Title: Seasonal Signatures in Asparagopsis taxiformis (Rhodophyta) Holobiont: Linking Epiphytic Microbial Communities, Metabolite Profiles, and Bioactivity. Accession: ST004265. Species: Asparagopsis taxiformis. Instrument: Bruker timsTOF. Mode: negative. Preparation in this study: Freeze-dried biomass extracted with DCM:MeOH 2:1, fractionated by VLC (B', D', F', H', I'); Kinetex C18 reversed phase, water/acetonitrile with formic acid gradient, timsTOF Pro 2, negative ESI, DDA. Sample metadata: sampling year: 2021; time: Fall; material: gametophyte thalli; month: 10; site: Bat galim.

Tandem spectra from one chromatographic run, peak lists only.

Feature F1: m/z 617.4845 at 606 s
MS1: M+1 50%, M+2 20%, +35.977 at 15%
617.4844 , 17 / 602.4498 , 35 / 601.4512 , 91 / 533.3748 , 15 / 532.3743 , 55 / 531.3708 , 100 / 364.1877 , 12 / 363.1852 , 92 / 198.1473 , 13

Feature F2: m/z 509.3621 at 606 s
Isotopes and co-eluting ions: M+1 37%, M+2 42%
509.2598 , 100

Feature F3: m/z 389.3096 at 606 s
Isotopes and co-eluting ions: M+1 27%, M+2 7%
330.2822 , 82 / 329.2884 , 100

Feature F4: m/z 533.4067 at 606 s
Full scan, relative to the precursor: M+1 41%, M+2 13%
475.3898 , 7 / 475.3747 , 4 / 474.3894 , 35 / 473.3854 , 100 / 126.9042 , 8

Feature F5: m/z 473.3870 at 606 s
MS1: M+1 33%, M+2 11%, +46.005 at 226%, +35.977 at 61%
473.3835 , 100 / 457.3553 , 12 / 126.9007 , 13

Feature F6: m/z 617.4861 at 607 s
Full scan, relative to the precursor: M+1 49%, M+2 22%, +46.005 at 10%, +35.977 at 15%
617.4819 , 19 / 603.4533 , 15 / 602.4557 , 22 / 601.4474 , 61 / 532.3755 , 17 / 531.3726 , 100 / 364.1874 , 18 / 363.1845 , 55 / 309.2726 , 8 / 283.2666 , 30 / 283.1602 , 9

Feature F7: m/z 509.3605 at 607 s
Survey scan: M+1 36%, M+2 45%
433.2618 , 100

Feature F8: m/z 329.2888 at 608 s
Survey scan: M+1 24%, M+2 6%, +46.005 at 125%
329.2894 , 100 / 314.2549 , 3 / 313.2556 , 10 / 312.2784 , 3 / 311.2788 , 12 / 284.2702 , 3 / 283.2648 , 8

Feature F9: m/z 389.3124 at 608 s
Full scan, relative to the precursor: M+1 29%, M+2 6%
330.2966 , 81 / 299.0391 , 100 / 168.1131 , 96

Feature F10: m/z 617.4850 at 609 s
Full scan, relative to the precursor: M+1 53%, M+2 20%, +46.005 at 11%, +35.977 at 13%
617.4897 , 22 / 603.4515 , 15 / 602.4566 , 27 / 601.4503 , 45 / 532.3760 , 19 / 532.3593 , 14 / 531.3734 , 100 / 365.1826 , 13 / 364.1846 , 22 / 363.1884 , 66

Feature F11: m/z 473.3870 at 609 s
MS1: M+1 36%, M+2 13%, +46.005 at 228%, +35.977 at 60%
473.3857 , 100 / 457.3605 , 12 / 220.0896 , 11 / 219.0871 , 16

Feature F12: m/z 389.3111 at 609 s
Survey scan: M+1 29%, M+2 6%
329.2884 , 100

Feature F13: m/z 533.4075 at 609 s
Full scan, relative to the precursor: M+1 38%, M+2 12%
475.3940 , 5 / 475.3741 , 4 / 474.3864 , 45 / 473.3857 , 100 / 457.3513 , 4 / 387.2812 , 3 / 126.9046 , 5

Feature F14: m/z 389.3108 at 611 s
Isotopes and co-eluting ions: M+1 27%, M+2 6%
329.2896 , 100

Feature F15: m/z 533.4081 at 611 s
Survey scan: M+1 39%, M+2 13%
475.3821 , 8 / 474.3860 , 46 / 473.3844 , 100

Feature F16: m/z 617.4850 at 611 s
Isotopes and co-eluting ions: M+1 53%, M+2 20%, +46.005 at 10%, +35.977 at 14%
617.4855 , 41 / 603.4341 , 11 / 602.4526 , 33 / 601.4495 , 81 / 532.3765 , 31 / 531.3739 , 100 / 365.1868 , 13 / 364.1863 , 27 / 363.1858 , 100 / 126.9069 , 18

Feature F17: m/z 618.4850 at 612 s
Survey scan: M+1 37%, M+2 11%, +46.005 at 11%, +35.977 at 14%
618.4838 , 34 / 603.4481 , 24 / 602.4528 , 54 / 601.4506 , 77 / 533.3701 , 14 / 532.3728 , 32 / 531.3749 , 86 / 364.1892 , 31 / 363.1859 , 100 / 362.2643 , 14

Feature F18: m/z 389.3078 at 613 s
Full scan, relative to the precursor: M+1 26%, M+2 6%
126.9023 , 100

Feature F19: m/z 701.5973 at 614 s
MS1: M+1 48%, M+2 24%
643.5756 , 27 / 642.5777 , 78 / 642.5443 , 6 / 641.5713 , 100 / 312.2919 , 31

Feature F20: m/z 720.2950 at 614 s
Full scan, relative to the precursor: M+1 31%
468.0617 , 30 / 329.2898 , 45 / 328.2905 , 74 / 313.2974 , 98 / 312.2932 , 67 / 284.2956 , 100

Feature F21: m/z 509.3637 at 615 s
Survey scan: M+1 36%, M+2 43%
493.2212 , 59 / 465.4648 , 67 / 363.1880 , 100 / 126.9059 , 100

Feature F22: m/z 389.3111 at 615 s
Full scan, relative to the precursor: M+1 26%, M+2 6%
329.2906 , 100

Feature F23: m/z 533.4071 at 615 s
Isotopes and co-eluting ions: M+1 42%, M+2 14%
475.3789 , 5 / 474.3860 , 34 / 473.3856 , 100 / 219.0876 , 6 / 126.9057 , 5

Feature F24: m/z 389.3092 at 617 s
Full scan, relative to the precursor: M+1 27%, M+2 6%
329.2856 , 100

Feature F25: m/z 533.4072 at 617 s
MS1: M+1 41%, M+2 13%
475.3846 , 9 / 474.3883 , 39 / 473.3857 , 100 / 126.9039 , 3

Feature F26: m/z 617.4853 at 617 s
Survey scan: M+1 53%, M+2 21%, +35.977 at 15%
617.4878 , 35 / 602.4525 , 69 / 601.4527 , 100 / 555.5262 , 12 / 532.3741 , 48 / 531.3746 , 91 / 365.1925 , 14 / 364.1844 , 29 / 363.1855 , 59

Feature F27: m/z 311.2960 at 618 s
311.2947 , 100

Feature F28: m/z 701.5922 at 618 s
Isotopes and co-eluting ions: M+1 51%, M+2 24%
643.5716 , 21 / 642.5752 , 51 / 641.5723 , 100 / 496.2822 , 5 / 313.2921 , 7 / 312.2912 , 39 / 305.0046 , 6

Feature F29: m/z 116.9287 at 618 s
116.9295 , 100

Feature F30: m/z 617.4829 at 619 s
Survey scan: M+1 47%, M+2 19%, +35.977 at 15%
617.4849 , 27 / 603.4589 , 16 / 602.4523 , 41 / 601.4532 , 90 / 533.3745 , 14 / 532.3754 , 23 / 531.3713 , 84 / 365.1859 , 17 / 364.1867 , 15 / 363.1847 , 100

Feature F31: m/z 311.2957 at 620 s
311.2952 , 100

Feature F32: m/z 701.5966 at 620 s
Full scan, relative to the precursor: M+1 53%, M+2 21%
699.3743 , 4 / 643.5804 , 18 / 642.5761 , 41 / 641.5733 , 100 / 540.2670 , 4 / 516.2874 , 4 / 477.2699 , 5 / 456.2718 , 6 / 313.2958 , 9 / 312.2902 , 18

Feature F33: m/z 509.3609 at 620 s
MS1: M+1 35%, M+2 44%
509.4263 , 56 / 509.2612 , 100

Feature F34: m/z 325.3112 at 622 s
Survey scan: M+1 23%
325.3160 , 100

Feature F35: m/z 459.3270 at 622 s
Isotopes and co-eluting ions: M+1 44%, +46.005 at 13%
459.3278 , 100 / 129.0571 , 18

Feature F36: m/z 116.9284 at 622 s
116.9288 , 100 / 100.9258 , 28

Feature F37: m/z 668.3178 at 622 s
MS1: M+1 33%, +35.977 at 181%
534.3669 , 82 / 312.2926 , 100 / 116.9301 , 98

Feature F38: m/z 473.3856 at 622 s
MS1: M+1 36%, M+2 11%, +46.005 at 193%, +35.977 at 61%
473.3861 , 100 / 387.2780 , 9

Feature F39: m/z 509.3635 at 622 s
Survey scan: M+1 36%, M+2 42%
126.9055 , 100

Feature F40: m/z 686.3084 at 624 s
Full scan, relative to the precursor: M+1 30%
642.5763 , 24 / 641.5734 , 100 / 312.2931 , 36 / 259.9295 , 8
